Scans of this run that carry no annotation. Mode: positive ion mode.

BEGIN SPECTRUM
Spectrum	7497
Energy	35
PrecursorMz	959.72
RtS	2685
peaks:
719.3365, 96; 757.0715, 45; 826.4489, 26; 830.1890, 30; 850.7680, 37
885.3958, 29; 888.8179, 26; 904.6320, 42; 907.5593, 100; 911.7657, 27
912.5995, 42; 925.2552, 47; 936.8391, 34; 939.1291, 25; 941.7500, 39
942.3745, 56; 943.1765, 44
END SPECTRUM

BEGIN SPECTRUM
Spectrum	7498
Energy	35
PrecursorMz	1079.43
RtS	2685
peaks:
759.4664, 6; 828.7186, 5; 869.4351, 9; 881.7836, 6; 920.3326, 11
985.8730, 28; 986.6814, 7; 1012.2217, 11; 1020.9843, 67; 1021.7986, 100
1059.5819, 11; 1064.2828, 7; 1066.3137, 8
END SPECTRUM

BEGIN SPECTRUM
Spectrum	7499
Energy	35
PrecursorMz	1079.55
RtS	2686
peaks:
920.7920, 7; 985.7400, 20; 986.5569, 8; 1021.6313, 100; 1022.7010, 4
1038.1489, 6
END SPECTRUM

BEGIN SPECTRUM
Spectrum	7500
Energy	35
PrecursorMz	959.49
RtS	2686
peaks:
737.3353, 54; 846.1662, 45; 852.6542, 38; 865.8057, 36; 874.3008, 39
887.9099, 38; 910.0302, 54; 922.4127, 100; 926.6614, 94; 930.8195, 83
931.9354, 46; 934.0674, 45; 934.7615, 39; 941.1896, 68; 942.2231, 51
END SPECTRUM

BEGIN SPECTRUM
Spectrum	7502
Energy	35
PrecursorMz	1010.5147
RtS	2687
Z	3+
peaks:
922.7695, 94; 961.9900, 15; 966.4924, 36; 1264.2795, 22; 1392.8663, 100
1864.7047, 16; 1944.7504, 16; 1953.3708, 45; 1964.2430, 45; 1970.1726, 63
1976.8831, 48; 1979.4749, 23; 1985.4034, 21; 1988.0897, 22; 1989.0061, 51
1989.6244, 37; 1991.1998, 32; 1999.4015, 21
END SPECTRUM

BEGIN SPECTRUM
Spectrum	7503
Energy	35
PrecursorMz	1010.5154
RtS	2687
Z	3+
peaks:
923.0201, 100; 923.9813, 5; 928.9343, 8; 957.4127, 7; 966.6877, 51
983.5129, 6; 1164.4778, 9; 1207.8005, 6; 1264.0914, 15; 1264.7280, 15
1314.6396, 8; 1315.2954, 11; 1393.0997, 89; 1393.9642, 8; 1449.5671, 9
1966.7164, 18; 1974.5045, 8; 1987.7147, 7
END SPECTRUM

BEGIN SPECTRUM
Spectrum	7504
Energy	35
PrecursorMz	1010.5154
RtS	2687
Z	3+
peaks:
1880.5070, 4; 1883.9299, 5; 1911.5276, 5; 1928.1219, 4; 1928.7942, 4
1939.5065, 6; 1943.5167, 4; 1945.7650, 8; 1950.4847, 13; 1968.5857, 8
1972.2181, 8; 1977.2089, 5; 1979.5564, 100; 1981.4484, 52; 1982.2385, 14
1983.8314, 25; 1991.6995, 8; 1995.0797, 4
END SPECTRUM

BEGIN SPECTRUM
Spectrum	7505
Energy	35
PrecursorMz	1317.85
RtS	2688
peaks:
562.3893, 8; 876.5139, 10; 929.2363, 100; 964.1342, 13; 1169.8057, 11
1183.9290, 28; 1234.2931, 29; 1277.1228, 19; 1299.3005, 7
END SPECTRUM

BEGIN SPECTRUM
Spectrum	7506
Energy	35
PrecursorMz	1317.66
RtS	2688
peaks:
587.0316, 89; 645.3702, 100; 784.2172, 18; 837.4856, 39; 844.6475, 41
1066.3024, 74; 1078.9647, 23; 1222.7512, 15; 1247.8679, 22; 1281.8506, 46
1287.7051, 55; 1299.7910, 27
END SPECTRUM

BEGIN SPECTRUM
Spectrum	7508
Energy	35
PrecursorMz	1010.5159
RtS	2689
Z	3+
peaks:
503.3239, 5; 922.8245, 90; 928.9652, 8; 948.0618, 6; 966.4827, 37
967.0903, 5; 983.6493, 5; 1164.0913, 8; 1264.1931, 24; 1314.6794, 15
1392.8167, 100; 1449.3717, 11; 1929.4437, 8; 1932.4960, 7; 1936.0354, 5
1975.5432, 7; 1978.4261, 9; 1997.0758, 8
END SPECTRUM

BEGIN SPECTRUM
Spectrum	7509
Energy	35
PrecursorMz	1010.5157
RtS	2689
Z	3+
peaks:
904.6077, 5; 923.0562, 100; 928.9658, 8; 947.9805, 4; 966.7168, 35
983.6035, 5; 991.6962, 4; 1099.7667, 3; 1164.5629, 6; 1207.4865, 4
1264.4316, 24; 1305.9019, 5; 1314.9336, 16; 1393.1129, 97; 1449.6449, 11
1955.1615, 4; 1992.0604, 4; 1994.0715, 6
END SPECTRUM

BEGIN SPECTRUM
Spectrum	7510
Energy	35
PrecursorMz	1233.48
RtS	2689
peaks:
545.1409, 19; 757.1255, 44; 762.1571, 27; 830.9725, 36; 843.5414, 35
887.9641, 48; 888.9404, 33; 911.0687, 30; 981.3947, 28; 1088.7172, 41
1133.2279, 24; 1142.2507, 26; 1143.3237, 37; 1150.4467, 18; 1210.9818, 42
1216.2383, 28; 1217.1146, 85; 1219.0297, 100
END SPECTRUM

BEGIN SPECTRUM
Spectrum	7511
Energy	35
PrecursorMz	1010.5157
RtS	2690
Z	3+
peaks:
1847.5823, 14; 1852.4182, 17; 1890.4222, 14; 1898.2736, 13; 1930.4178, 13
1938.9802, 12; 1940.2960, 12; 1941.5272, 15; 1945.0012, 35; 1953.5807, 24
1963.2894, 18; 1965.0647, 34; 1968.0852, 17; 1974.4670, 53; 1981.2689, 58
1993.1154, 17; 1994.9620, 100; 1997.3440, 12
END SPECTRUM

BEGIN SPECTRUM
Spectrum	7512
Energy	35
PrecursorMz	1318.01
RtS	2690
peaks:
369.8017, 10; 587.1891, 18; 700.5865, 10; 753.5455, 11; 822.3358, 9
823.4966, 9; 932.3315, 11; 964.4968, 38; 987.2646, 39; 1015.9905, 14
1033.8501, 13; 1078.7731, 9; 1081.3970, 14; 1110.8386, 49; 1142.9192, 26
1184.0132, 29; 1285.7906, 100; 1309.8502, 14
END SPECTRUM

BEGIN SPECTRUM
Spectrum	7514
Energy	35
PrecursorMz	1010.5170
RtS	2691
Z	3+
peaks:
922.8783, 100; 966.6335, 51; 983.5251, 8; 992.3994, 7; 1264.3312, 27
1305.6910, 9; 1314.8651, 15; 1392.9948, 96; 1449.3607, 7; 1899.3967, 7
1920.7948, 9; 1935.7448, 7; 1948.0690, 14; 1952.8224, 14; 1977.2605, 8
1983.3621, 7; 1987.7555, 7; 1999.6515, 7
END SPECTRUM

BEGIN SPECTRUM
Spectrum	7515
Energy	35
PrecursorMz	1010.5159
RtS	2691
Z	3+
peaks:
923.0479, 100; 929.0553, 7; 966.7242, 41; 983.6564, 4; 1099.6431, 6
1164.1418, 6; 1207.8068, 5; 1264.4027, 22; 1305.8754, 6; 1314.9335, 15
1393.1071, 94; 1449.4852, 8; 1939.3147, 7; 1956.1593, 8; 1976.7487, 5
1979.4904, 12; 1983.7050, 6; 1992.0448, 4
END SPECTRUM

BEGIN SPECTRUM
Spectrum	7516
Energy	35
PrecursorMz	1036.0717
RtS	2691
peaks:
693.7786, 10; 761.9062, 30; 762.8096, 7; 893.2424, 17; 894.0037, 7
933.8420, 8; 958.2286, 14; 961.0251, 8; 962.1895, 7; 966.7810, 100
983.1333, 50; 983.8184, 11; 999.0325, 11
END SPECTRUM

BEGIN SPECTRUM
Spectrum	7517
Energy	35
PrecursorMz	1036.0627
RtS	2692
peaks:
629.8301, 11; 772.6193, 13; 884.7748, 22; 893.2627, 16; 929.4647, 12
958.3193, 16; 961.0341, 14; 966.6473, 100; 967.4211, 14; 983.2601, 32
END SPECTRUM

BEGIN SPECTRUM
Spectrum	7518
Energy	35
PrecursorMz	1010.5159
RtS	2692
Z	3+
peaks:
922.8142, 23; 966.4332, 10; 1392.8337, 13; 1876.8956, 46; 1888.9811, 21
1915.3651, 7; 1916.6525, 42; 1918.9934, 46; 1941.0281, 7; 1960.6085, 14
1965.8904, 8; 1976.5482, 100; 1980.9435, 27; 1983.6351, 8; 1994.9906, 19
1995.8904, 32; 1998.8802, 6; 1999.7675, 13
END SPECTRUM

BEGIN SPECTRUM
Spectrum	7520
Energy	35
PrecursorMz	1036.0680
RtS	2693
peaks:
693.4421, 13; 762.1680, 25; 816.1409, 10; 829.6576, 11; 893.3304, 22
933.6156, 18; 954.1643, 8; 958.5466, 14; 966.8406, 100; 983.1736, 37
1014.5551, 8; 1015.4934, 8
END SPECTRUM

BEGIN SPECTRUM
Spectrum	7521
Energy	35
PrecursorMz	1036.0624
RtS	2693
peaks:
762.0496, 17; 815.8942, 11; 884.8821, 13; 893.1700, 20; 958.4149, 33
966.7949, 100; 983.2660, 30; 995.6616, 10
END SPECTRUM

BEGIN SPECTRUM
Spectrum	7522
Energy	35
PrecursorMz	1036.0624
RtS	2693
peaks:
612.0747, 10; 693.6372, 15; 761.9386, 34; 762.7131, 16; 815.6052, 8
829.8875, 24; 884.8944, 16; 893.5460, 47; 933.6128, 12; 958.3392, 19
963.0291, 11; 966.5856, 58; 967.1992, 100; 983.4120, 40; 1014.8748, 8
END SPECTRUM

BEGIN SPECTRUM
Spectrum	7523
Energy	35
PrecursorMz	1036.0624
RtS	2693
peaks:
763.1898, 100; 934.4828, 60; 1022.2355, 62
END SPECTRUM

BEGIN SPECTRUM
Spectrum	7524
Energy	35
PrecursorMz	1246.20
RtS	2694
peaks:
586.0857, 14; 661.5217, 17; 758.2856, 16; 809.4642, 17; 824.6176, 24
834.5481, 16; 878.6202, 19; 889.2936, 45; 984.6754, 17; 1001.8252, 36
1095.4758, 88; 1128.9364, 29; 1141.4456, 100; 1178.4277, 56; 1211.2510, 24
1213.4141, 57; 1220.8042, 35; 1224.2582, 24
END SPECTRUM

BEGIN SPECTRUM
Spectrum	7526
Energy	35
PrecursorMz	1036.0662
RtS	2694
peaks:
761.9609, 28; 884.7692, 23; 927.2582, 24; 958.4707, 20; 966.6068, 100
978.1759, 39; 983.2148, 88
END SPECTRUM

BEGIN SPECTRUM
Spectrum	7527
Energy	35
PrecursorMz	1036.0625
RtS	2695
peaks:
612.0270, 6; 694.1534, 6; 717.5062, 7; 762.0161, 25; 816.0194, 7
829.6272, 22; 884.2815, 7; 885.0316, 6; 893.4926, 37; 927.1805, 8
933.5206, 10; 938.4734, 7; 962.8501, 7; 966.7869, 100; 983.2356, 28
1014.5951, 6
END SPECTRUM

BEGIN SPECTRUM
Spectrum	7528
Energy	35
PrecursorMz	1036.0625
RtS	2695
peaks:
693.4617, 11; 762.1138, 38; 815.6145, 11; 829.7358, 18; 849.0953, 7
884.6326, 12; 893.4816, 41; 927.1741, 9; 933.5664, 11; 958.4255, 19
959.1953, 7; 962.7788, 13; 966.4165, 33; 967.0509, 100; 967.8010, 12
983.3044, 46; 995.4623, 9
END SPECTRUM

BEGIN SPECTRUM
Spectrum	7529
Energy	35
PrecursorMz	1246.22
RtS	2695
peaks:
594.6936, 40; 738.5520, 28; 1002.8385, 46; 1020.9512, 39; 1087.6702, 100
1112.1431, 25; 1142.6036, 41; 1143.7949, 45; 1145.2869, 35; 1157.4043, 31
1180.7203, 73; 1183.1047, 24; 1196.2252, 33; 1197.3763, 61; 1207.4674, 52
1214.2122, 47; 1216.6102, 36; 1224.3982, 37
END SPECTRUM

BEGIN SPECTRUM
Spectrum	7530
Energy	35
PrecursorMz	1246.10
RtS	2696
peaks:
743.7938, 7; 872.1047, 15; 880.5682, 22; 893.8606, 7; 902.5457, 26
984.7150, 10; 1014.5647, 16; 1021.6533, 14; 1104.0397, 25; 1144.1345, 19
1145.1370, 11; 1164.0410, 51; 1181.0066, 100; 1182.4027, 8; 1188.4648, 27
1190.6196, 22; 1228.7896, 29; 1230.3430, 53
END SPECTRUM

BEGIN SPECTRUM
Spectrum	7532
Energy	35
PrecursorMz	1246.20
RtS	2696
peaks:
527.1583, 22; 675.9370, 39; 774.3524, 22; 804.6776, 11; 847.6967, 25
917.9618, 21; 1001.6602, 28; 1020.8914, 13; 1080.5934, 36; 1116.1255, 39
1152.6036, 56; 1167.6312, 46; 1170.3567, 32; 1180.3334, 100; 1189.6819, 32
1212.1801, 81; 1222.6257, 43; 1224.4038, 30
END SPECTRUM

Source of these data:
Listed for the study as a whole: food metagenome, blank sample
MS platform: LTQ-FT (Thermo Fisher Scientific)
Sample: food: Liquid milk; organism: food metagenome
Title: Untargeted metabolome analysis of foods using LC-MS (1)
